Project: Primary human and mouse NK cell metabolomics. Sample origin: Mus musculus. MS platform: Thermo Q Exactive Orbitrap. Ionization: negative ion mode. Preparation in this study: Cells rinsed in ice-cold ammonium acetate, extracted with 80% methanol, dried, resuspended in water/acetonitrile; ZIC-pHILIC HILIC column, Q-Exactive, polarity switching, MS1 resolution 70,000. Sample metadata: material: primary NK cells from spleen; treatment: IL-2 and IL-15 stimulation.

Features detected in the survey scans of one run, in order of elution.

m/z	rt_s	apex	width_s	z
94.976	784	1.6e4	50	-
101.056	784	1.6e4	19	-
236.105	784	1.5e4	12	-
574.521	784	1.2e4	36	-
88.003	784	1.1e4	65	-
124.001	784	7.3e3	19	-
198.954	786	3.2e4	353	-
154.050	786	8.9e3	41	-
285.171	786	7.3e3	17	-
159.029	786	7.0e3	53	-
257.240	786	6.9e3	19	-
308.057	786	6.7e3	19	-
715.050	789	1.2e4	36	-
675.533	789	7.7e3	14	-
210.113	789	7.1e3	44	-
275.935	791	1.4e4	14	-
127.075	791	1.0e4	191	-
237.950	791	9.2e3	22	-
207.050	791	7.9e3	63	-
99.011	791	7.0e3	17	-
198.113	794	1.6e4	29	-
644.536	794	1.3e4	34	-
172.061	794	1.1e4	107	-
122.025	794	1.0e4	29	-
234.106	794	8.2e3	38	-
123.901	794	7.0e3	67	-
366.035	796	8.2e3	46	-
158.089	796	5.2e3	19	-
244.119	798	1.1e4	77	-
622.014	798	1.0e4	29	-
317.197	798	8.7e3	129	-
138.940	798	7.2e3	17	-
99.009	801	3.0e4	15	-
139.076	801	9.4e3	192	-
210.913	801	8.1e3	53	-
123.988	801	7.0e3	12	-
123.946	801	6.5e3	17	-
260.122	801	6.2e3	31	-
186.076	803	9.5e3	53	-
331.140	803	8.1e3	51	-
239.092	803	7.7e3	17	-
305.161	803	7.0e3	17	-
145.122	806	1.1e4	53	-
382.206	806	9.8e3	143	-
290.894	806	9.6e3	17	-
391.197	806	9.5e3	39	-
259.082	806	8.6e3	67	-
221.154	806	7.0e3	26	-
111.044	806	6.0e3	22	-
357.192	808	1.0e4	29	-
185.111	808	9.7e3	91	-
253.144	808	7.9e3	24	-
299.114	808	6.0e3	22	-
195.905	810	2.0e4	99	-
249.149	810	1.2e4	130	-
269.140	810	7.1e3	51	-
143.034	813	3.3e4	27	-
684.049	813	1.4e4	63	-
163.024	813	1.2e4	154	-
162.947	813	1.0e4	119	-
75.993	813	8.6e3	51	-
211.108	813	7.1e3	34	-
114.935	813	6.0e3	53	-
87.019	815	9.0e3	27	-
162.957	818	2.9e4	79	-
272.883	818	2.7e4	72	-
153.091	818	1.0e4	82	-
247.082	818	1.0e4	77	-
155.001	818	6.9e3	12	-
146.045	818	6.6e3	22	-
101.056	820	1.7e4	34	-
184.984	820	1.1e4	32	-
490.874	820	9.4e3	49	-
102.019	820	8.5e3	27	-
124.001	820	8.2e3	56	-
183.032	823	1.4e4	10	-
136.990	823	9.6e3	34	-
371.998	823	8.0e3	22	-
209.009	823	7.6e3	12	-
343.176	823	6.2e3	20	-
240.088	823	6.1e3	20	-
184.952	825	1.9e4	84	-
170.118	825	7.6e3	17	-
421.168	825	7.2e3	12	-
130.094	825	6.0e3	21	-
182.896	828	1.7e4	189	-
98.979	828	1.4e4	211	-
241.072	828	1.2e4	36	-
133.065	828	1.1e4	437	-
123.988	828	9.2e3	32	-
313.165	828	7.7e3	34	-
279.108	828	7.5e3	22	-
239.092	828	6.6e3	19	-
184.892	828	6.3e3	34	-
110.939	828	6.1e3	12	-
303.181	828	5.8e3	24	-
273.883	828	5.4e3	12	-
143.034	830	3.4e4	19	-
94.976	830	1.7e4	29	-
165.011	830	1.1e4	24	-
228.932	830	7.5e3	12	-
234.932	830	7.0e3	14	-
158.090	830	6.6e3	29	-
283.119	833	8.9e3	45	-
305.124	833	8.2e3	43	-
186.965	833	7.6e3	14	-
167.070	833	6.7e3	34	-
99.044	835	1.3e4	19	-
191.092	835	1.2e4	34	-
236.105	835	9.9e3	36	-
192.911	835	8.5e3	45	-
244.127	835	6.4e3	29	-
261.150	837	1.3e4	234	-
378.045	837	1.3e4	26	-
574.523	837	1.1e4	39	-
224.092	837	7.6e3	24	-
146.987	837	7.1e3	65	-
215.056	839	1.1e4	245	-
170.118	839	9.0e3	12	-
283.155	839	7.7e3	34	-
251.165	839	7.7e3	50	-
94.983	842	1.8e4	28	-
140.917	842	1.0e4	35	-
168.066	842	9.8e3	36	-
197.957	842	9.3e3	59	-
233.924	842	8.6e3	44	-
264.160	842	6.4e3	43	-
182.897	844	1.4e4	19	-
261.134	844	1.3e4	164	-
184.949	844	8.0e3	29	-
314.930	844	6.6e3	17	-
212.937	844	6.5e3	24	-
185.029	844	6.5e3	53	-
241.144	847	1.3e4	202	-
192.059	847	1.2e4	65	-
179.071	847	1.1e4	70	-
259.082	847	8.3e3	43	-
436.164	847	7.3e3	26	-
100.003	849	1.7e4	21	-
236.953	849	1.5e4	118	-
99.033	849	1.3e4	70	-
359.207	849	1.2e4	142	-
144.074	849	8.1e3	17	-
382.206	849	8.1e3	21	-
297.244	849	7.5e3	53	-
314.886	849	6.8e3	12	-
254.103	849	4.7e3	28	-
99.044	852	1.3e4	23	-
89.060	852	1.1e4	81	-
543.524	854	1.5e4	115	-
221.082	854	1.1e4	119	-
490.874	854	9.9e3	52	-
165.011	854	9.6e3	29	-
273.171	854	9.3e3	65	-
131.012	854	6.9e3	21	-
183.033	856	1.4e4	19	-
614.036	856	1.0e4	23	-
407.902	856	8.9e3	17	-
208.097	856	8.6e3	99	-
318.164	856	7.7e3	53	-
421.168	856	7.5e3	36	-
434.999	856	6.5e3	38	-
271.191	858	1.4e4	17	-
116.034	858	1.1e4	180	-
117.928	858	1.1e4	123	-
92.021	858	1.0e4	77	-
521.983	858	1.0e4	91	-
290.894	858	9.3e3	41	-
210.113	858	8.9e3	50	-
305.161	858	8.1e3	36	-
169.123	858	6.4e3	26	-
139.039	858	6.4e3	9	-
244.905	858	5.7e3	23	-
299.113	858	5.3e3	19	-
636.023	861	1.4e4	19	-
149.060	861	9.8e3	134	-
246.981	861	9.3e3	43	-
313.931	863	3.2e4	221	-
287.150	863	1.0e4	23	-
331.000	863	9.5e3	120	-
114.934	863	8.7e3	60	-
220.887	866	8.1e3	19	-
289.166	866	7.6e3	43	-
101.063	868	1.4e4	41	-
100.003	868	1.2e4	43	-
312.993	868	1.1e4	108	-
186.964	868	8.9e3	17	-
155.946	868	8.5e3	157	-
292.891	868	8.3e3	14	-
247.082	868	7.7e3	34	-
184.892	868	6.1e3	41	-
99.009	870	3.2e4	48	-
199.019	870	1.1e4	69	-
292.148	870	9.3e3	48	-
269.140	870	8.6e3	40	-
123.901	870	8.6e3	15	-
288.058	870	7.5e3	24	-
405.213	870	6.4e3	31	-
382.207	870	6.3e3	22	-
178.933	870	5.8e3	19	-
